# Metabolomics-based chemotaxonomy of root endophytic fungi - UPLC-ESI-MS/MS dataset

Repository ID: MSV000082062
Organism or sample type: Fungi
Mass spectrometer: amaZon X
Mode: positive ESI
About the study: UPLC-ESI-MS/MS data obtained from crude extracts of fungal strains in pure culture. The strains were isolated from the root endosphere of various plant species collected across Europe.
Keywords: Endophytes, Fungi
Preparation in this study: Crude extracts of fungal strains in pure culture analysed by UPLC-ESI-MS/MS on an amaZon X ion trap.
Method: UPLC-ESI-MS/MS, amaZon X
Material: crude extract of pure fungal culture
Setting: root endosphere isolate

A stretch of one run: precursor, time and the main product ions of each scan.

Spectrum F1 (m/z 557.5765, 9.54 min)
209.1536, int 91 / 375.3080, int 90 / 401.3674, int 135 / 415.3532, int 100 / 423.3378, int 158 / 429.3253, int 129 / 437.3814, int 110 / 459.3522, int 102 / 473.3668, int 104 / 503.3576, int 148 /
521.4188, int 942 / 522.3700, int 244 / 539.3851, int 999 / 540.3649, int 296

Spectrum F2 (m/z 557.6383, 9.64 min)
426.2973, int 357 / 444.3061, int 628 / 510.0885, int 422 / 512.1505, int 387 / 515.1624, int 536 / 517.1194, int 282 / 521.2531, int 306 / 528.3009, int 268 / 538.1151, int 686 / 538.3572, int 784 /
539.1655, int 440 / 539.4348, int 573 / 540.2086, int 999 / 541.0903, int 466

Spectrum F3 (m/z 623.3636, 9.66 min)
349.1523, int 325 / 419.1511, int 96 / 423.2023, int 74 / 469.0887, int 107 / 477.1883, int 79 / 478.2307, int 55 / 495.1950, int 74 / 513.2544, int 63 / 569.2237, int 100 / 604.1330, int 110 /
605.2106, int 184 / 606.0839, int 106 / 607.2633, int 52 / 621.3544, int 999

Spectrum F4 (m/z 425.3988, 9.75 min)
161.1153, int 131 / 225.1774, int 195 / 265.1412, int 354 / 267.1595, int 282 / 269.1779, int 141 / 307.2322, int 124 / 381.2278, int 116 / 389.2686, int 393 / 393.2860, int 846 / 394.3102, int 280 /
406.2642, int 247 / 407.2302, int 999 / 408.2411, int 456 / 409.2547, int 226

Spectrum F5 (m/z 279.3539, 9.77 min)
121.1638, int 234 / 123.1433, int 319 / 137.1492, int 420 / 151.1742, int 297 / 163.1573, int 269 / 173.1471, int 543 / 177.1591, int 289 / 187.1282, int 314 / 191.1360, int 226 / 195.1073, int 443 /
209.1915, int 403 / 223.1469, int 258 / 243.1667, int 999 / 261.1671, int 829

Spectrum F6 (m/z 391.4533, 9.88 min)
233.2382, int 295 / 263.1213, int 231 / 265.1235, int 290 / 267.1043, int 289 / 276.2036, int 999 / 277.2458, int 255 / 279.0775, int 232 / 321.2205, int 880 / 333.1346, int 262 / 355.2778, int 270 /
363.2370, int 265 / 372.2297, int 647 / 373.2407, int 936 / 374.2109, int 284

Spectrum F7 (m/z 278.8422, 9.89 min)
121.1325, int 348 / 131.1345, int 314 / 135.1359, int 627 / 147.1046, int 440 / 149.1465, int 819 / 161.1169, int 701 / 163.1375, int 416 / 175.1615, int 565 / 177.1070, int 322 / 179.1392, int 325 /
221.1660, int 545 / 231.1859, int 420 / 241.1788, int 679 / 259.1394, int 999

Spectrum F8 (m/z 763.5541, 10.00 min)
423.2325, int 105 / 441.2174, int 105 / 465.2178, int 71 / 491.1410, int 86 / 545.2155, int 76 / 563.1488, int 104 / 617.1533, int 89 / 618.2772, int 48 / 665.2164, int 87 / 691.2007, int 446 /
692.2347, int 234 / 719.3035, int 999 / 720.2727, int 574 / 721.2858, int 131

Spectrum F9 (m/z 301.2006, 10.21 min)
135.1733, int 60 / 137.1789, int 66 / 139.1787, int 106 / 170.9074, int 112 / 195.0846, int 53 / 221.2095, int 52 / 243.2093, int 82 / 245.0171, int 999 / 246.0231, int 153 / 265.1174, int 60 /
270.2019, int 314 / 271.1805, int 85 / 282.2795, int 589 / 283.3341, int 119

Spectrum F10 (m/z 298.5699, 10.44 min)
204.1155, int 514 / 226.1990, int 34 / 229.1156, int 413 / 238.2404, int 903 / 268.1160, int 417 / 270.1469, int 999 / 278.9267, int 53 / 279.1537, int 507

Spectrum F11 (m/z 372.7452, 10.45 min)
173.0919, int 48 / 246.2043, int 53 / 283.2199, int 999 / 284.2828, int 175 / 310.3871, int 78 / 312.2024, int 50 / 337.2738, int 50 / 342.3355, int 49 / 348.6959, int 79 / 353.2414, int 118 /
354.2781, int 207 / 355.2477, int 62 / 356.1210, int 48 / 359.1124, int 52

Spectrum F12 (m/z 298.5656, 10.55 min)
129.1155, int 31 / 163.1694, int 50 / 165.1656, int 31 / 177.1462, int 40 / 243.1071, int 50 / 256.2407, int 38 / 261.1523, int 136 / 262.0392, int 50 / 263.1734, int 54 / 269.0529, int 44 /
276.8341, int 33 / 279.2101, int 999 / 280.2040, int 147 / 281.0843, int 60

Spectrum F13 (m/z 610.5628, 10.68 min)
480.3654, int 247 / 481.4185, int 59 / 498.3467, int 999 / 499.3253, int 354 / 500.3519, int 44

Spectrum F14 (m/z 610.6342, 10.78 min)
480.3396, int 258 / 481.3864, int 95 / 498.3863, int 999 / 499.3365, int 317 / 500.2918, int 34 / 591.2582, int 23

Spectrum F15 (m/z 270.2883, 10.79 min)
158.1638, int 999 / 159.1520, int 57 / 189.1468, int 21 / 214.2493, int 156 / 226.1863, int 28 / 227.1747, int 22 / 241.2408, int 26 / 251.1033, int 36 / 252.2173, int 24

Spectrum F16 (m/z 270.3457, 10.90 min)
126.0034, int 63 / 158.1773, int 999 / 191.1895, int 59 / 195.1031, int 51 / 210.1720, int 66 / 211.0631, int 55 / 214.1534, int 106 / 226.2462, int 710 / 227.1121, int 126 / 238.9906, int 53 /
240.0043, int 49 / 250.1170, int 50 / 251.1134, int 267 / 253.2216, int 88

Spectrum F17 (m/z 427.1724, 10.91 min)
324.3275, int 999 / 325.3045, int 210 / 407.2631, int 89 / 409.2512, int 111 / 410.2613, int 35 / 411.3127, int 21

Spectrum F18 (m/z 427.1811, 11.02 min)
267.1626, int 199 / 281.1768, int 146 / 285.1568, int 154 / 299.1021, int 655 / 300.1386, int 216 / 301.1736, int 176 / 311.1761, int 126 / 324.2834, int 696 / 325.3197, int 154 / 391.2545, int 150 /
407.2681, int 999 / 408.2867, int 412 / 409.2421, int 494 / 410.2048, int 231

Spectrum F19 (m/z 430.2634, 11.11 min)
171.1327, int 26 / 184.1176, int 26 / 246.2544, int 31 / 283.1986, int 31 / 285.0690, int 47 / 311.2830, int 999 / 312.2907, int 201 / 317.1729, int 43 / 325.2870, int 27 / 393.2990, int 40 /
410.3001, int 392 / 411.2410, int 264 / 412.2979, int 64 / 413.3491, int 61

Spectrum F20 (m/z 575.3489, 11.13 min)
238.9719, int 34 / 411.2827, int 34 / 455.3270, int 999 / 456.3150, int 261 / 457.3468, int 61 / 463.1850, int 29 / 471.3480, int 56 / 495.2698, int 307 / 496.2923, int 110 / 529.2554, int 27 /
531.3346, int 25 / 556.3813, int 24 / 558.3751, int 198 / 559.2518, int 35

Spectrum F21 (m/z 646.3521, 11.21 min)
252.0335, int 82 / 304.1582, int 274 / 305.1457, int 91 / 306.1318, int 226 / 350.1169, int 999 / 351.1656, int 156 / 352.1312, int 797 / 353.1022, int 194 / 402.2534, int 78 / 567.3296, int 80 /
602.0759, int 76 / 627.3170, int 302 / 628.3336, int 231 / 629.2512, int 138

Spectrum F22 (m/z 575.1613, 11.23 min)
281.1630, int 20 / 393.2903, int 489 / 394.2705, int 150 / 395.3258, int 39 / 411.3177, int 214 / 412.3457, int 42 / 455.3076, int 181 / 456.3666, int 46 / 495.1467, int 23 / 556.3134, int 999 /
557.3101, int 377 / 558.3264, int 190

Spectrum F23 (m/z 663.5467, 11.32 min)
336.0908, int 172 / 481.1901, int 240 / 543.3644, int 999 / 544.3645, int 520 / 545.3254, int 94 / 551.2554, int 138 / 583.3439, int 102 / 584.3698, int 110 / 604.2799, int 111 / 607.3207, int 257 /
608.2983, int 250 / 644.2994, int 242 / 645.2911, int 101 / 646.2171, int 114

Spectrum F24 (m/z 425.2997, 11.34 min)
265.1635, int 142 / 267.1327, int 141 / 283.1523, int 239 / 284.0971, int 104 / 299.1583, int 88 / 301.1396, int 113 / 379.2395, int 169 / 389.2283, int 144 / 397.2851, int 115 / 405.2292, int 343 /
406.3474, int 205 / 407.2474, int 999 / 408.2242, int 350 / 409.2018, int 91

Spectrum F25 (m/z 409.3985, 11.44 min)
213.0862, int 212 / 265.1614, int 194 / 267.1263, int 999 / 268.1483, int 187 / 309.1940, int 409 / 321.2100, int 346 / 334.1219, int 743 / 335.1620, int 447 / 336.1625, int 143 / 378.1412, int 440 /
389.3207, int 185 / 390.2854, int 186 / 391.3031, int 447 / 392.2238, int 184

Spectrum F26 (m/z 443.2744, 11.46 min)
261.1407, int 139 / 311.3386, int 999 / 317.1792, int 122 / 380.2271, int 164 / 387.2408, int 219 / 395.2341, int 129 / 397.1960, int 140 / 405.2442, int 193 / 407.3119, int 220 / 408.2702, int 129 /
423.1912, int 484 / 424.2843, int 527 / 425.2417, int 999 / 426.2857, int 337

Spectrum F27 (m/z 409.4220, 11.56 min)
211.1071, int 509 / 267.1279, int 790 / 268.1597, int 644 / 269.1664, int 271 / 321.1678, int 175 / 334.1234, int 312 / 335.1786, int 218 / 339.1672, int 236 / 349.2652, int 220 / 373.3253, int 150 /
378.1226, int 193 / 381.2963, int 518 / 391.2837, int 999 / 392.2619, int 411

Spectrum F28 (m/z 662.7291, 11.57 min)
218.1112, int 60 / 236.1455, int 20 / 336.1384, int 574 / 337.1703, int 179 / 338.0964, int 50 / 354.1387, int 81 / 355.1497, int 22 / 449.2402, int 356 / 450.2294, int 97 / 451.1921, int 22 /
549.2289, int 999 / 550.2478, int 313 / 551.2825, int 82

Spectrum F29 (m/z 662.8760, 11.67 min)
334.1678, int 430 / 335.2808, int 128 / 336.1227, int 386 / 337.1579, int 153 / 377.3084, int 146 / 449.2147, int 205 / 549.2808, int 999 / 550.2828, int 280 / 551.2788, int 369 / 552.2516, int 132 /
607.1991, int 175 / 616.2498, int 115 / 643.3093, int 215 / 645.3118, int 171

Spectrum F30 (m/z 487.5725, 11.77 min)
206.8974, int 302 / 307.2670, int 264 / 338.2784, int 224 / 425.2353, int 260 / 441.3289, int 999 / 442.4602, int 273 / 443.1996, int 421 / 451.2872, int 253 / 453.3271, int 372 / 454.1798, int 230 /
468.3113, int 512 / 469.2850, int 374 / 470.3632, int 647 / 471.2284, int 358

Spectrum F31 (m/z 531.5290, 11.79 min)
182.1469, int 176 / 317.1875, int 999 / 335.2041, int 182 / 377.3300, int 226 / 403.2965, int 149 / 405.2092, int 309 / 411.2237, int 251 / 445.3186, int 227 / 463.3233, int 373 / 475.2795, int 334 /
496.1502, int 225 / 497.3206, int 243 / 512.2889, int 299 / 513.2820, int 330

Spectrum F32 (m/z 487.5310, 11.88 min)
343.1703, int 147 / 375.2137, int 198 / 377.2555, int 322 / 407.2636, int 336 / 425.2453, int 731 / 426.2752, int 193 / 427.2320, int 194 / 441.2076, int 259 / 442.2666, int 182 / 443.2349, int 999 /
451.2854, int 162 / 468.2238, int 295 / 469.2511, int 793 / 470.3177, int 593

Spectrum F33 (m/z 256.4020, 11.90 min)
100.0572, int 234 / 112.9596, int 261 / 116.1310, int 999 / 130.1549, int 311 / 149.1833, int 222 / 158.9994, int 366 / 172.1106, int 534 / 200.1608, int 187 / 201.1100, int 157 / 219.1455, int 190 /
220.2092, int 154 / 237.1756, int 298 / 238.2337, int 197 / 239.0650, int 390

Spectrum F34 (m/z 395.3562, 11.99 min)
241.1430, int 108 / 251.1676, int 277 / 253.1936, int 109 / 269.1584, int 370 / 271.1914, int 100 / 283.1924, int 99 / 293.1953, int 303 / 307.2057, int 149 / 311.2059, int 999 / 312.2295, int 203 /
325.2228, int 163 / 335.2468, int 99 / 377.2956, int 852 / 378.2853, int 250

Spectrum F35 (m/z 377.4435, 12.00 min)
142.1313, int 143 / 157.1243, int 564 / 159.1127, int 746 / 171.1373, int 999 / 183.1312, int 130 / 185.1655, int 157 / 197.1273, int 359 / 199.1187, int 139 / 211.1023, int 179 / 251.1518, int 520 /
253.1240, int 404 / 293.1501, int 660 / 294.2083, int 129 / 307.2242, int 186

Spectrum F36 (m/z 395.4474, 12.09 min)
241.1577, int 75 / 251.1435, int 208 / 253.1626, int 87 / 269.1859, int 317 / 270.2091, int 62 / 293.1909, int 332 / 297.2003, int 81 / 307.2392, int 145 / 311.2125, int 999 / 312.2308, int 115 /
325.2042, int 147 / 335.1755, int 76 / 377.2678, int 877 / 378.2761, int 198

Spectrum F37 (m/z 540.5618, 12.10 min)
251.1603, int 58 / 278.1884, int 186 / 279.1725, int 46 / 324.1790, int 143 / 361.1752, int 240 / 362.1991, int 68 / 369.2368, int 50 / 388.2632, int 35 / 400.2163, int 371 / 401.2355, int 137 /
414.3099, int 43 / 415.2289, int 999 / 416.2167, int 270 / 494.3329, int 97

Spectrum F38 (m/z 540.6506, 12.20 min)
251.1944, int 47 / 278.1742, int 212 / 324.1513, int 134 / 361.1841, int 201 / 362.2384, int 62 / 369.2274, int 45 / 388.1822, int 44 / 400.2222, int 288 / 401.2428, int 112 / 414.1905, int 52 /
415.2574, int 999 / 416.2742, int 261 / 417.3213, int 61 / 494.3662, int 57

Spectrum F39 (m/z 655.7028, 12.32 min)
213.0707, int 26 / 250.1538, int 40 / 251.1860, int 54 / 252.1741, int 35 / 279.1842, int 34 / 305.1781, int 40 / 375.3078, int 999 / 376.2870, int 323 / 377.3138, int 369 / 378.2815, int 58 /
393.2751, int 641 / 394.2832, int 219 / 395.3232, int 33 / 531.3922, int 49

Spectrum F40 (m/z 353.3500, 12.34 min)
121.1062, int 188 / 125.1154, int 339 / 156.1130, int 999 / 210.9904, int 661 / 253.0220, int 370 / 259.1467, int 451 / 261.0840, int 343 / 263.9906, int 180 / 275.1157, int 281 / 293.1465, int 212 /
309.2406, int 963 / 320.0847, int 817 / 334.3169, int 558 / 335.2641, int 314

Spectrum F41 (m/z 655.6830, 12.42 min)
251.1233, int 125 / 375.2841, int 999 / 376.2419, int 268 / 377.2988, int 269 / 393.3235, int 439 / 452.2543, int 180 / 465.2714, int 132 / 466.2419, int 396 / 467.3423, int 152 / 468.2700, int 208 /
594.3960, int 154 / 637.3282, int 247 / 638.1933, int 132 / 639.3641, int 177

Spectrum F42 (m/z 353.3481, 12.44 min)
108.9730, int 84 / 126.0763, int 252 / 214.2719, int 99 / 226.2857, int 126 / 290.3212, int 77 / 306.3289, int 231 / 307.0760, int 74 / 308.2559, int 103 / 316.2125, int 127 / 324.2324, int 365 /
334.2144, int 999 / 334.4138, int 87 / 335.3507, int 192 / 336.1680, int 95

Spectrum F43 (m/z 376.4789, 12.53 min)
121.0946, int 143 / 135.1532, int 178 / 145.1201, int 123 / 163.1402, int 122 / 191.1478, int 130 / 249.1621, int 149 / 287.2634, int 430 / 297.2368, int 480 / 298.2275, int 116 / 315.2214, int 858 /
316.2504, int 177 / 358.3145, int 213 / 359.2801, int 999 / 360.2915, int 230

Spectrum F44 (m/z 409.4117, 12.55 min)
161.1954, int 164 / 171.1404, int 208 / 201.1415, int 245 / 211.1637, int 171 / 227.1691, int 181 / 229.1808, int 999 / 230.1832, int 170 / 267.1718, int 354 / 283.1452, int 191 / 321.1839, int 164 /
339.2025, int 362 / 351.2629, int 169 / 391.2653, int 676 / 392.2563, int 258

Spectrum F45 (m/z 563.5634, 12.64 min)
181.0430, int 38 / 195.0488, int 999 / 196.0453, int 106 / 238.8741, int 39 / 253.0999, int 59 / 272.2404, int 56 / 273.1806, int 105 / 315.2176, int 194 / 316.2316, int 57 / 331.2316, int 301 /
332.1648, int 72 / 371.1922, int 49 / 445.2151, int 136 / 460.3378, int 51

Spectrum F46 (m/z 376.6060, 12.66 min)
157.1014, int 380 / 159.1227, int 321 / 171.1292, int 436 / 175.0865, int 223 / 197.1538, int 224 / 249.1503, int 594 / 250.1644, int 270 / 251.1619, int 345 / 293.2166, int 257 / 297.2283, int 276 /
305.2039, int 233 / 315.2130, int 343 / 358.3657, int 399 / 359.2791, int 999

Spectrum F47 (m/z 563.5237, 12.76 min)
180.9900, int 309 / 195.0411, int 462 / 271.1808, int 219 / 272.1526, int 320 / 273.2047, int 251 / 315.2102, int 999 / 316.1708, int 338 / 331.1473, int 974 / 332.1514, int 234 / 333.1628, int 286 /
371.1721, int 255 / 401.2197, int 216 / 445.2046, int 359 / 459.1479, int 260

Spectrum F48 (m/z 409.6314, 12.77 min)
173.1010, int 44 / 211.0987, int 64 / 225.1359, int 79 / 267.1490, int 999 / 268.1371, int 227 / 283.1258, int 99 / 284.1241, int 312 / 285.1304, int 397 / 286.1614, int 129 / 307.2015, int 53 /
339.1350, int 44 / 365.2682, int 46 / 391.2477, int 241 / 392.2620, int 100

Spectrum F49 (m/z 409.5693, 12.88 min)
227.1436, int 96 / 229.1359, int 93 / 243.0790, int 121 / 244.1059, int 194 / 249.1511, int 100 / 265.2123, int 135 / 267.1347, int 901 / 268.1748, int 239 / 283.1505, int 184 / 284.1788, int 461 /
285.1470, int 574 / 325.1372, int 124 / 391.2567, int 999 / 392.2379, int 199

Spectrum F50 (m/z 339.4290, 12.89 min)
163.1676, int 77 / 167.2172, int 57 / 199.1858, int 61 / 213.1596, int 48 / 226.9957, int 52 / 227.1808, int 55 / 241.1206, int 74 / 255.2184, int 79 / 269.2081, int 78 / 283.2087, int 70 /
303.2689, int 265 / 304.3698, int 63 / 321.2949, int 999 / 322.3105, int 132

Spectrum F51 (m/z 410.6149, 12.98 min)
125.1424, int 93 / 173.0871, int 94 / 191.0877, int 227 / 213.1162, int 91 / 215.1651, int 60 / 231.1947, int 57 / 249.1232, int 60 / 265.1603, int 98 / 267.1299, int 142 / 269.1873, int 56 /
323.1899, int 56 / 391.3189, int 92 / 393.2970, int 999 / 394.2878, int 244

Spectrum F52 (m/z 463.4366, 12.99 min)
261.1421, int 138 / 315.1779, int 142 / 318.2529, int 160 / 353.1942, int 158 / 355.1700, int 999 / 356.1454, int 111 / 418.3230, int 173 / 419.1153, int 154 / 441.1525, int 122 / 442.3971, int 133 /
444.3828, int 176 / 445.3269, int 645 / 446.2307, int 598 / 447.1909, int 180

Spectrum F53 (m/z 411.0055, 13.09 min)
173.1042, int 142 / 213.2221, int 175 / 215.1392, int 161 / 265.1101, int 135 / 267.1528, int 397 / 268.1223, int 178 / 269.1826, int 153 / 285.1733, int 253 / 367.2538, int 192 / 381.2764, int 168 /
391.2769, int 368 / 392.2494, int 197 / 393.2407, int 999 / 394.2488, int 179

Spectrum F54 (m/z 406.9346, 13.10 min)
225.1539, int 191 / 227.1007, int 180 / 254.1526, int 195 / 255.1223, int 571 / 265.1730, int 223 / 268.1683, int 624 / 281.1417, int 233 / 282.1440, int 160 / 283.1365, int 959 / 284.1290, int 183 /
365.2682, int 999 / 366.2944, int 260 / 379.2401, int 195 / 389.2218, int 151

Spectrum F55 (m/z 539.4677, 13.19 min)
151.0708, int 84 / 195.0234, int 999 / 225.0052, int 63 / 239.0794, int 57 / 280.2858, int 134 / 281.2696, int 88 / 291.2477, int 129 / 292.1703, int 50 / 307.2419, int 159 / 309.2883, int 110 /
377.2939, int 57 / 421.2566, int 138 / 435.2974, int 62 / 496.1629, int 155

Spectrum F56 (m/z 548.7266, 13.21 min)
280.1483, int 38 / 281.3003, int 38 / 292.2762, int 96 / 293.2396, int 24 / 294.2177, int 999 / 295.2637, int 163 / 298.2650, int 246 / 299.2535, int 36 / 300.2552, int 28 / 403.3010, int 39 /
405.2737, int 24 / 512.4764, int 33 / 530.4537, int 105 / 531.5269, int 38

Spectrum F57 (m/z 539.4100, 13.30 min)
151.0594, int 220 / 180.9958, int 582 / 195.0602, int 999 / 211.0800, int 146 / 225.0255, int 277 / 239.0658, int 225 / 253.1287, int 224 / 291.1938, int 891 / 307.2151, int 593 / 309.2117, int 289 /
377.2205, int 169 / 407.2410, int 258 / 421.2105, int 252 / 435.2413, int 496

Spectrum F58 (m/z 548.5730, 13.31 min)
209.1328, int 23 / 239.1920, int 20 / 273.2244, int 94 / 282.2874, int 90 / 294.2807, int 999 / 300.2919, int 141 / 315.2155, int 28 / 331.2184, int 211 / 332.1768, int 32 / 333.2522, int 41 /
371.2552, int 22 / 459.2915, int 29 / 532.4549, int 98

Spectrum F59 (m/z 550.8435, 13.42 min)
282.2865, int 72 / 283.2942, int 20 / 294.2630, int 999 / 295.2740, int 248 / 300.3041, int 143 / 301.2581, int 26 / 532.4456, int 64 / 533.5151, int 31

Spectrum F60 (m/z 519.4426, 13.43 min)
150.9628, int 297 / 211.0415, int 75 / 239.0468, int 141 / 272.0745, int 227 / 273.1625, int 120 / 315.2586, int 254 / 331.2014, int 370 / 332.2238, int 149 / 399.2918, int 82 / 431.2167, int 224 /
445.1720, int 99 / 459.2485, int 999 / 460.2224, int 130 / 475.2180, int 86

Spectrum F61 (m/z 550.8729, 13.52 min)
282.2983, int 97 / 294.2847, int 999 / 295.2658, int 237 / 300.2408, int 141 / 301.3220, int 24 / 532.5040, int 92 / 533.4480, int 29

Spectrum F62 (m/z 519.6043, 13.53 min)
151.0770, int 722 / 272.2025, int 117 / 273.1469, int 444 / 313.2029, int 159 / 315.2676, int 199 / 331.2387, int 860 / 332.1904, int 211 / 375.4241, int 111 / 417.1579, int 360 / 431.2740, int 254 /
458.2539, int 128 / 459.2664, int 999 / 460.1431, int 182 / 478.2013, int 124

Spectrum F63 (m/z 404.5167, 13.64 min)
133.1536, int 55 / 145.0546, int 46 / 173.1662, int 51 / 187.1815, int 58 / 189.1749, int 51 / 301.3236, int 59 / 315.2809, int 125 / 325.2745, int 147 / 343.2795, int 390 / 344.2734, int 88 /
386.4055, int 275 / 387.3154, int 999 / 388.2916, int 245 / 389.4151, int 44

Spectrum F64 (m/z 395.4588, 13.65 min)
251.1638, int 276 / 268.2160, int 89 / 269.1841, int 395 / 270.2031, int 83 / 271.1787, int 138 / 293.2054, int 309 / 307.2268, int 205 / 311.2198, int 999 / 312.1994, int 179 / 325.2457, int 199 /
335.2079, int 94 / 375.2374, int 71 / 377.2934, int 836 / 378.2938, int 235

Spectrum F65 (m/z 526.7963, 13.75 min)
270.2711, int 999 / 271.3141, int 201 / 282.2476, int 62 / 300.2617, int 179 / 301.2878, int 36 / 508.3760, int 45

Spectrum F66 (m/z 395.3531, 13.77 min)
251.1665, int 258 / 269.1565, int 430 / 270.0815, int 93 / 271.1540, int 172 / 293.2017, int 365 / 294.1891, int 130 / 307.2409, int 232 / 308.2639, int 97 / 311.2032, int 997 / 312.2327, int 155 /
325.1658, int 147 / 337.2693, int 90 / 377.2913, int 999 / 378.3071, int 313

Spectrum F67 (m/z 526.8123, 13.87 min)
270.2896, int 999 / 271.2987, int 246 / 282.2811, int 103 / 300.2745, int 174 / 301.3004, int 38 / 508.5312, int 74 / 509.5905, int 22

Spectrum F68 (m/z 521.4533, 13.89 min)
151.0972, int 681 / 194.1001, int 258 / 241.1582, int 384 / 253.0234, int 999 / 273.1794, int 347 / 287.2706, int 251 / 307.2339, int 313 / 417.2953, int 513 / 419.2920, int 399 / 473.8482, int 248 /
486.3920, int 503 / 490.3394, int 256 / 503.2871, int 350 / 504.3018, int 414

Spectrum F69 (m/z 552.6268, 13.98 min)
240.2830, int 356 / 282.2359, int 61 / 283.3371, int 80 / 294.2491, int 438 / 295.2793, int 252 / 296.2796, int 999 / 297.3333, int 240 / 300.2220, int 386 / 301.0952, int 62 / 311.2365, int 65 /
337.2327, int 58 / 507.2031, int 102 / 534.2784, int 117 / 535.4038, int 117

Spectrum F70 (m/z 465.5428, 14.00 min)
209.0430, int 42 / 239.0556, int 64 / 319.1484, int 48 / 335.7093, int 43 / 351.2717, int 487 / 352.2429, int 147 / 353.2458, int 999 / 354.2551, int 239 / 377.2095, int 36 / 398.2104, int 44 /
421.2533, int 158 / 446.2537, int 43 / 447.3704, int 66 / 448.3853, int 81

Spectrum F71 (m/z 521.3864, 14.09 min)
207.8202, int 217 / 208.9567, int 356 / 270.3183, int 633 / 273.1446, int 424 / 287.2197, int 284 / 289.1929, int 277 / 291.2515, int 119 / 298.3505, int 999 / 417.3115, int 194 / 418.2182, int 113 /
419.3277, int 183 / 474.3416, int 409 / 475.2643, int 150 / 503.2905, int 159

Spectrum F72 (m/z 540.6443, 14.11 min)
228.0844, int 20 / 256.3234, int 45 / 270.2998, int 42 / 282.2892, int 73 / 284.3071, int 999 / 285.3226, int 203 / 300.3088, int 109 / 395.2466, int 35 / 469.4907, int 22 / 504.5015, int 22 /
522.4767, int 86 / 523.3276, int 21

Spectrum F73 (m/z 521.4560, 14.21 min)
270.3260, int 938 / 272.1621, int 366 / 294.1183, int 409 / 298.3168, int 885 / 299.3204, int 262 / 407.2486, int 428 / 409.2907, int 203 / 419.3103, int 213 / 474.2544, int 999 / 475.3336, int 324 /
501.3042, int 246 / 503.3702, int 254 / 504.3820, int 263 / 519.2849, int 249

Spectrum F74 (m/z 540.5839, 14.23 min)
256.2339, int 43 / 270.2844, int 45 / 284.2900, int 999 / 285.2710, int 127 / 300.2743, int 173 / 311.2551, int 89 / 327.1911, int 162 / 425.1968, int 50 / 427.4082, int 66 / 481.1883, int 51 /
495.3247, int 53 / 521.4350, int 55 / 522.3350, int 130 / 523.3425, int 82

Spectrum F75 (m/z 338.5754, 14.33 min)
135.1443, int 160 / 139.1289, int 110 / 149.1062, int 105 / 163.1525, int 88 / 205.0489, int 125 / 212.1340, int 76 / 226.0241, int 84 / 254.1675, int 88 / 303.3175, int 921 / 304.1798, int 84 /
319.3087, int 150 / 320.2559, int 92 / 321.2819, int 999 / 322.2527, int 196

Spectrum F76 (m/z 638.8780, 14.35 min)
227.2035, int 290 / 283.2567, int 729 / 284.1996, int 161 / 311.2934, int 999 / 312.2730, int 159 / 359.1923, int 306 / 427.2756, int 129 / 492.4047, int 322 / 493.4697, int 140 / 526.5248, int 360 /
527.4497, int 239 / 593.3041, int 129 / 619.5626, int 188 / 620.2715, int 160

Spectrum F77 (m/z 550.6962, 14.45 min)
294.3048, int 41 / 296.2783, int 20 / 298.3632, int 999 / 299.3737, int 184 / 377.3018, int 376 / 378.3110, int 125 / 379.2063, int 22 / 437.2370, int 56 / 438.3741, int 20 / 531.2821, int 50 /
532.2488, int 29

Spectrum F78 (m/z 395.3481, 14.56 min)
241.2105, int 95 / 251.1395, int 342 / 253.1762, int 96 / 269.1813, int 357 / 271.1013, int 107 / 293.2085, int 355 / 294.2344, int 143 / 307.2222, int 191 / 311.2106, int 999 / 312.1841, int 203 /
325.1505, int 143 / 335.2675, int 108 / 377.3096, int 759 / 378.3168, int 275

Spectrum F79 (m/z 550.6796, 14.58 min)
253.1492, int 265 / 294.2551, int 733 / 299.3738, int 375 / 300.2119, int 217 / 377.3151, int 930 / 378.3364, int 488 / 405.2993, int 487 / 437.2653, int 270 / 461.3519, int 202 / 469.2871, int 233 /
504.3243, int 230 / 505.4188, int 450 / 534.2197, int 251 / 535.3285, int 999

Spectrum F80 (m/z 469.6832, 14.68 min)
198.9359, int 78 / 215.9915, int 78 / 239.1223, int 48 / 270.2039, int 999 / 271.2777, int 234 / 329.2735, int 86 / 358.2334, int 579 / 359.1511, int 47 / 393.3034, int 89 / 406.9953, int 57 /
435.2218, int 86 / 439.3304, int 50 / 440.2458, int 69 / 452.4384, int 57

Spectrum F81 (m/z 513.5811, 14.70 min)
203.9599, int 432 / 261.0173, int 381 / 283.3006, int 853 / 327.1536, int 540 / 378.3969, int 318 / 441.1783, int 265 / 468.3724, int 490 / 471.2093, int 620 / 472.2921, int 368 / 494.3609, int 275 /
496.2978, int 482 / 496.5609, int 288 / 511.2499, int 999 / 511.5097, int 377

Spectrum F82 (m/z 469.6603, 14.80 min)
270.3166, int 999 / 283.1043, int 408 / 325.1801, int 309 / 327.2226, int 390 / 342.3835, int 293 / 358.2249, int 994 / 384.1776, int 297 / 425.2043, int 315 / 438.4373, int 288 / 440.3499, int 435 /
450.3029, int 359 / 451.0098, int 649 / 451.2811, int 589 / 452.4535, int 368

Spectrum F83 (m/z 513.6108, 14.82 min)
187.0684, int 138 / 256.2370, int 210 / 257.2619, int 130 / 283.2546, int 355 / 327.1756, int 167 / 397.3136, int 140 / 398.2818, int 193 / 470.2485, int 127 / 471.2520, int 999 / 472.2531, int 255 /
473.2606, int 127 / 494.3795, int 182 / 495.2249, int 444 / 496.0361, int 119

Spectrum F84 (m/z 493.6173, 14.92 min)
201.0881, int 48 / 205.2093, int 44 / 238.9832, int 97 / 349.2463, int 47 / 379.2290, int 398 / 380.2213, int 117 / 381.2697, int 999 / 382.3480, int 263 / 433.4429, int 60 / 434.4421, int 46 /
447.2010, int 62 / 447.3889, int 53 / 448.2509, int 47 / 476.4582, int 62

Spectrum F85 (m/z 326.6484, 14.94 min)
173.2093, int 21 / 184.1504, int 44 / 186.2344, int 999 / 241.1192, int 23 / 280.2405, int 26 / 283.3562, int 36 / 284.3134, int 33 / 310.3642, int 36

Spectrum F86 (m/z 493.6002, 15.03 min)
211.1243, int 132 / 238.9821, int 128 / 251.1373, int 160 / 352.3006, int 155 / 379.2975, int 328 / 380.1422, int 179 / 381.2729, int 999 / 382.2962, int 335 / 411.0216, int 134 / 446.2244, int 132 /
447.3062, int 845 / 448.2713, int 119 / 449.2227, int 314 / 475.2688, int 136

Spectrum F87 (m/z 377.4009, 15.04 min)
183.1398, int 112 / 197.1562, int 89 / 223.1311, int 93 / 227.1801, int 104 / 251.1672, int 399 / 252.1895, int 113 / 253.1875, int 219 / 269.2068, int 81 / 279.1953, int 91 / 283.2322, int 150 /
293.1963, int 999 / 294.2278, int 223 / 297.1699, int 127 / 307.1773, int 225

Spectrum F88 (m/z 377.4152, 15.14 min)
183.0815, int 111 / 185.1294, int 111 / 195.0944, int 91 / 197.1128, int 93 / 225.1460, int 83 / 227.1399, int 89 / 251.1375, int 378 / 252.1618, int 191 / 253.1744, int 206 / 283.2269, int 141 /
293.1970, int 999 / 294.2168, int 195 / 297.2656, int 122 / 307.2218, int 204

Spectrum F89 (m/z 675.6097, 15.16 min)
315.1478, int 289 / 336.2157, int 439 / 377.2988, int 284 / 389.1116, int 422 / 392.2025, int 311 / 419.1481, int 331 / 541.2442, int 518 / 563.2048, int 835 / 589.2870, int 302 / 629.2754, int 339 /
631.5229, int 302 / 658.2954, int 309 / 665.0219, int 312 / 673.4037, int 999

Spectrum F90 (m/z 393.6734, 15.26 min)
199.1451, int 83 / 211.1281, int 99 / 213.1432, int 49 / 251.1506, int 80 / 253.1784, int 50 / 265.2101, int 45 / 267.1934, int 213 / 268.1710, int 999 / 269.1643, int 409 / 270.1318, int 63 /
291.1868, int 42 / 309.1901, int 56 / 335.2564, int 140 / 375.2303, int 72

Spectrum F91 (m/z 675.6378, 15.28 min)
243.0982, int 55 / 263.0954, int 114 / 337.0607, int 27 / 351.1781, int 37 / 391.2173, int 26 / 407.1586, int 32 / 417.0533, int 27 / 419.1635, int 808 / 420.1302, int 165 / 497.0876, int 39 /
541.2737, int 999 / 542.2542, int 471 / 543.2463, int 43 / 673.6284, int 33
